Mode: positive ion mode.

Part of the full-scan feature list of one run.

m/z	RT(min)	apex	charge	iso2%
478.328	6.96	1.3e4	1	-
309.203	6.97	1.2e4	1	-
400.272	6.97	6.1e3	-	-
688.521	6.97	4.3e3	-	-
225.911	6.98	9.1e3	-	-
480.404	6.99	1.7e4	1	-
399.769	6.99	1.3e4	-	-
644.492	7.00	5.8e3	1	-
441.187	7.00	1.3e4	1	-
368.257	7.00	5.6e3	-	-
425.426	7.00	5.6e3	-	-
231.910	7.01	8.3e3	-	-
151.034	7.01	8.1e3	-	-
319.190	7.01	4.2e3	-	-
448.290	7.02	9.8e3	-	-
550.387	7.02	8.6e3	1	-
566.277	7.02	1.1e4	1	-
727.567	7.02	7.9e3	-	-
600.468	7.02	7.3e3	-	-
828.546	7.02	6.5e3	1	-
572.367	7.02	4.4e3	-	-
302.614	7.02	4.1e3	-	-
399.216	7.02	4.0e3	-	-
477.230	7.03	3.6e4	-	-
269.643	7.03	1.5e4	-	-
538.244	7.03	1.3e4	1	41
421.271	7.03	1.1e4	1	-
518.255	7.03	9.0e3	1	-
867.541	7.03	5.9e3	-	-
443.251	7.03	5.3e3	-	-
583.266	7.03	4.7e3	1	-
482.721	7.03	3.0e4	-	-
501.298	7.03	2.1e4	2	-
461.262	7.03	1.2e4	1	15
310.309	7.03	1.1e4	1	-
482.838	7.03	8.9e3	1	-
261.650	7.03	6.2e3	-	-
290.138	7.03	4.2e3	-	-
500.240	7.04	5.0e3	-	-
556.441	7.04	6.6e3	1	-
514.331	7.04	5.4e3	2	-
522.322	7.05	3.4e4	2	-
631.328	7.05	1.8e4	1	-
370.366	7.05	5.3e3	1	-
541.292	7.05	4.8e3	-	-
273.670	7.05	4.8e3	-	-
487.278	7.05	4.1e4	-	-
524.903	7.05	3.2e4	1	-
290.669	7.05	2.4e4	2	-
646.277	7.05	1.1e4	1	22
530.377	7.05	6.6e3	-	-
546.774	7.05	6.6e3	-	-
647.291	7.05	5.4e3	-	-
303.192	7.05	4.8e3	2	-
543.344	7.06	3.1e4	2	-
506.359	7.06	2.2e4	1	-
323.639	7.06	1.2e4	2	-
526.023	7.06	1.2e4	-	-
625.312	7.06	1.1e4	-	-
592.346	7.06	6.7e3	1	24
294.185	7.06	6.5e3	2	-
614.336	7.06	5.6e3	1	-
552.328	7.06	4.4e3	2	-
535.356	7.06	4.2e3	2	-
311.163	7.06	4.1e3	2	-
554.338	7.06	4.0e3	2	-
291.681	7.06	4.0e3	-	-
282.673	7.06	1.2e4	2	-
332.628	7.06	5.2e3	-	-
315.650	7.06	5.1e3	2	-
442.389	7.07	8.8e3	1	-
512.416	7.07	8.1e3	1	-
735.417	7.07	7.4e3	1	-
626.299	7.07	5.3e3	-	-
355.281	7.08	6.1e3	-	-
473.346	7.08	4.5e3	-	-
501.339	7.09	1.9e4	1	-
468.392	7.09	7.5e3	1	-
143.995	7.09	6.3e3	-	-
475.280	7.10	6.6e3	1	-
143.995	7.11	6.3e3	-	-
363.311	7.11	4.4e3	-	-
385.291	7.12	7.5e3	1	-
297.240	7.12	4.9e3	1	-
490.329	7.12	4.6e3	1	-
530.320	7.13	1.2e4	1	-
341.266	7.13	9.9e3	1	-
273.646	7.13	6.2e3	-	-
724.530	7.13	5.8e3	-	-
367.321	7.13	4.6e3	1	-
504.338	7.13	3.9e3	-	-
466.323	7.14	4.6e3	-	-
311.257	7.15	6.4e3	1	-
550.627	7.15	5.3e3	-	-
634.335	7.15	5.1e3	1	-
329.268	7.15	4.2e3	-	-
294.673	7.15	2.4e4	2	-
237.219	7.15	4.6e3	-	-
478.328	7.16	8.8e3	-	-
371.765	7.16	7.8e3	-	-
